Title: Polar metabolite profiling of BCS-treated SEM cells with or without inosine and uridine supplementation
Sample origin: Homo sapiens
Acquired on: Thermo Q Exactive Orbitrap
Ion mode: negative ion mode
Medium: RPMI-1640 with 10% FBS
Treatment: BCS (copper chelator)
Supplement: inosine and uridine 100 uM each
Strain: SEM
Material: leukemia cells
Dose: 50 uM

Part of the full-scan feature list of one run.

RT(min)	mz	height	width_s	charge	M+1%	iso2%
1.53	112.989	1.2e5	25	-	-	-
1.53	141.022	4.0e4	24	-	-	-
1.53	360.888	2.3e4	10	-	-	-
1.53	145.088	2.1e4	26	-	-	-
1.53	219.940	2.1e4	10	-	-	-
1.53	102.031	2.1e4	25	-	-	-
1.53	388.969	2.0e4	10	-	-	-
1.55	126.032	2.3e4	11	-	-	-
1.55	170.083	2.3e4	25	-	-	-
1.55	103.040	2.2e4	12	-	-	-
1.55	197.978	2.2e4	14	-	-	-
1.57	124.005	4.4e4	13	-	-	-
1.59	147.021	3.0e4	97	-	-	-
1.59	279.233	2.2e4	8	-	-	-
1.59	260.981	2.0e4	10	-	-	-
1.61	295.137	3.2e4	77	-	-	-
1.61	241.029	2.4e4	24	-	-	-
1.61	708.147	2.4e4	7	-	-	-
1.61	153.993	2.3e4	24	-	-	-
1.61	166.958	2.1e4	6	-	-	-
1.63	149.109	2.8e4	14	-	-	-
1.63	196.026	2.7e4	59	-	-	-
1.63	365.975	2.6e4	22	-	-	-
1.63	149.037	2.5e4	23	-	-	-
1.63	77.970	2.4e4	67	-	-	-
1.65	159.067	3.4e4	67	-	-	-
1.65	169.088	2.8e4	19	-	-	-
1.65	213.114	2.6e4	6	-	-	-
1.65	94.984	2.5e4	8	-	-	-
1.65	253.145	2.2e4	23	-	-	-
1.67	147.031	3.4e5	27	-	-	-
1.67	309.153	3.1e4	34	-	-	-
1.67	167.059	2.4e4	35	-	-	-
1.67	273.976	2.4e4	23	-	-	-
1.69	790.941	5.0e4	35	-	-	-
1.69	92.026	2.7e4	19	-	-	-
1.69	191.109	2.5e4	19	-	-	-
1.69	173.047	2.3e4	34	-	-	-
1.69	139.991	2.1e4	10	-	-	-
1.69	133.042	2.0e4	7	-	-	-
1.71	396.970	9.0e4	10	-	-	-
1.71	530.465	3.6e4	101	-	-	-
1.75	313.175	4.1e4	34	-	-	-
1.77	889.576	1.3e5	6	-	-	-
1.77	87.619	8.4e4	5	-	-	-
1.77	707.144	7.3e4	7	-	-	-
1.77	722.162	6.8e4	7	-	-	-
1.79	834.532	6.1e5	32	1	63	-
1.79	819.523	2.8e5	13	-	-	-
1.79	776.560	1.6e5	5	-	-	-
1.79	774.540	1.5e5	7	-	-	-
1.79	83.025	1.4e5	9	-	-	-
1.79	821.536	1.3e5	7	-	-	-
1.79	868.527	1.2e5	6	-	-	-
1.79	808.516	9.8e4	4	-	-	-
1.79	914.589	8.4e4	6	-	-	-
1.79	596.962	6.3e4	7	-	-	-
1.80	883.539	1.5e6	17	1	48	-
1.80	484.305	7.2e5	7	-	-	-
1.80	836.549	5.6e5	25	-	-	-
1.80	911.569	3.8e5	6	-	-	-
1.80	812.547	3.4e5	7	-	-	-
1.80	862.559	2.9e5	10	-	-	-
1.80	473.282	2.6e5	5	-	-	-
1.80	534.302	2.4e5	6	-	-	-
1.80	434.309	2.4e5	5	-	-	-
1.80	791.549	1.2e5	5	-	-	-
1.80	282.280	1.1e5	3	-	-	-
1.82	654.303	1.4e6	13	1	42	-
1.82	764.528	7.1e5	21	-	-	-
1.82	748.531	4.4e5	15	-	-	-
1.82	865.508	3.8e5	14	-	-	-
1.82	327.180	2.9e5	7	-	-	-
1.82	745.560	1.7e5	5	-	-	-
1.84	722.516	5.4e5	14	-	-	-
1.84	867.521	2.4e5	8	-	-	-
1.86	281.248	9.9e5	22	-	-	-
1.86	868.575	8.8e5	25	1	48	-
1.86	340.203	5.8e5	13	-	-	-
1.86	837.553	4.4e5	9	-	-	-
1.86	787.537	3.2e5	9	-	-	-
1.86	108.004	2.5e5	7	-	-	-
1.88	689.154	8.8e5	11	-	-	-
1.88	888.571	7.1e5	24	-	-	-
1.88	747.520	5.6e5	12	-	-	-
1.88	842.560	4.9e5	31	-	-	-
1.88	268.983	4.7e5	8	-	-	-
1.90	735.174	1.2e6	20	1	57	-
1.90	265.148	1.2e6	11	-	-	-
1.90	423.230	9.9e5	10	-	-	-
1.90	379.204	9.7e5	9	-	-	-
1.90	89.024	4.2e5	90	-	-	-
1.90	447.135	3.6e5	6	-	-	-
1.90	892.576	3.6e5	9	-	-	-
1.92	792.543	1.1e6	15	1	44	-
1.92	350.015	9.3e5	14	-	-	-
1.92	763.564	9.2e5	17	-	-	-
1.92	135.031	9.2e5	7	-	-	-
1.92	422.770	8.6e5	7	-	-	-
1.92	379.053	6.5e5	24	-	-	-
1.92	861.555	5.4e5	21	-	-	-
1.92	913.583	4.3e5	11	-	-	-
1.94	251.096	1.2e6	21	-	-	-
1.94	366.982	1.0e6	15	-	-	-
1.94	154.964	6.0e5	21	-	-	-
1.94	269.131	5.0e5	14	-	-	-
1.94	269.249	4.8e5	16	-	-	-
1.94	278.983	4.8e5	9	-	-	-
1.94	94.336	4.7e5	22	-	-	-
1.94	230.995	3.8e5	10	-	-	-
1.94	156.997	3.2e5	10	-	-	-
1.96	766.544	1.5e6	49	1	56	-
1.96	297.153	1.5e6	36	-	-	-
1.96	848.606	1.1e6	41	-	-	-
1.96	750.549	9.2e5	18	-	-	-
1.96	154.986	7.8e5	21	-	-	-
1.96	530.035	7.8e5	14	-	-	-
1.96	506.978	7.3e5	44	-	-	-
1.96	744.557	7.1e5	14	-	-	-
1.96	289.024	5.4e5	24	-	-	-
1.96	838.565	4.6e5	23	-	-	-
1.96	279.160	4.4e5	28	-	-	-
1.98	257.989	1.3e6	21	-	-	-
1.98	456.964	1.1e6	17	-	-	-
1.98	108.004	9.0e5	9	-	-	-
1.98	786.534	7.9e5	24	-	-	-
1.98	154.997	6.1e5	15	-	-	-
1.98	262.988	4.3e5	11	-	-	-
1.98	284.260	4.1e5	11	-	-	-
1.98	871.595	4.1e5	11	-	-	-
1.98	94.995	3.5e5	15	-	-	-
2.00	168.967	1.4e6	24	-	-	-
2.00	94.226	1.4e6	16	-	-	-
2.00	290.990	1.1e6	23	-	-	-
2.00	153.993	1.1e6	16	-	-	-
2.00	426.987	1.1e6	22	-	-	-
2.00	378.813	1.0e6	9	-	-	-
2.00	852.004	9.4e5	7	-	-	-
2.00	351.005	8.5e5	17	-	-	-
2.00	150.016	8.3e5	20	-	-	-
2.00	760.518	7.5e5	22	-	-	-
2.00	241.218	4.4e5	30	-	-	-
2.00	94.335	3.4e5	26	-	-	-
2.02	94.113	1.2e6	24	-	-	-
2.02	878.976	1.1e6	22	-	-	-
2.02	266.032	6.9e5	17	-	-	-
2.02	227.016	6.8e5	9	-	-	-
2.02	482.254	6.7e5	7	-	-	-
2.02	135.987	5.9e5	20	-	-	-
2.02	225.011	5.8e5	23	-	-	-
2.02	750.195	5.7e5	23	-	-	-
2.02	819.562	5.0e5	16	-	-	-
2.02	94.224	4.6e5	14	-	-	-
2.03	383.008	1.2e6	15	-	-	-
2.03	210.041	9.7e5	17	-	-	-
2.03	337.012	9.5e5	22	-	-	-
2.03	122.992	7.9e5	13	-	-	-
2.03	798.253	6.2e5	16	-	-	-
2.03	363.979	5.3e5	20	-	-	-
2.03	375.249	4.7e5	22	-	-	-
2.03	164.019	4.5e5	23	-	-	-
2.05	305.019	1.6e6	22	-	-	-
2.05	151.982	1.6e6	25	-	-	-
2.05	124.000	1.4e6	21	-	-	-
2.05	105.752	1.3e6	24	-	-	-
2.05	179.018	1.2e6	15	-	-	-
2.05	94.753	1.1e6	25	-	-	-
2.05	422.762	9.6e5	9	-	-	-
2.05	106.996	7.8e5	14	-	-	-
2.05	334.001	7.7e5	23	-	-	-
2.05	849.610	6.9e5	28	-	-	-
2.05	229.987	5.7e5	21	-	-	-
2.05	844.575	4.7e5	26	-	-	-
2.05	94.995	3.9e5	10	-	-	-
2.07	832.987	1.6e6	21	1	41	29
2.07	318.998	1.4e6	21	-	-	-
2.07	199.171	1.3e6	23	-	-	-
2.07	185.970	1.2e6	21	-	-	-
2.07	382.998	1.1e6	20	-	-	-
2.07	423.224	1.1e6	15	-	-	-
2.07	171.140	1.1e6	18	-	-	-
2.07	277.991	6.6e5	22	-	-	-
2.07	549.959	5.7e5	9	-	-	-
2.07	182.029	5.0e5	18	-	-	-
2.07	675.102	3.6e5	14	-	-	-
2.09	547.962	1.1e6	10	-	-	-
2.09	751.552	6.0e5	13	-	-	-
2.09	870.591	5.3e5	56	-	-	-
2.09	822.581	5.2e5	24	-	-	-
2.09	717.394	3.5e5	16	-	-	-
2.09	95.980	3.3e5	25	-	-	-
2.11	365.991	1.2e6	20	-	-	-
2.11	350.012	1.1e6	15	-	-	-
2.11	153.993	9.5e5	18	-	-	-
2.11	682.014	6.9e5	22	-	-	-
2.11	289.102	5.2e5	17	-	-	-
2.11	869.579	4.1e5	14	-	-	-
2.11	303.016	3.7e5	15	-	-	-
2.13	258.008	1.4e6	25	-	-	-
2.13	423.043	7.3e5	8	-	-	-
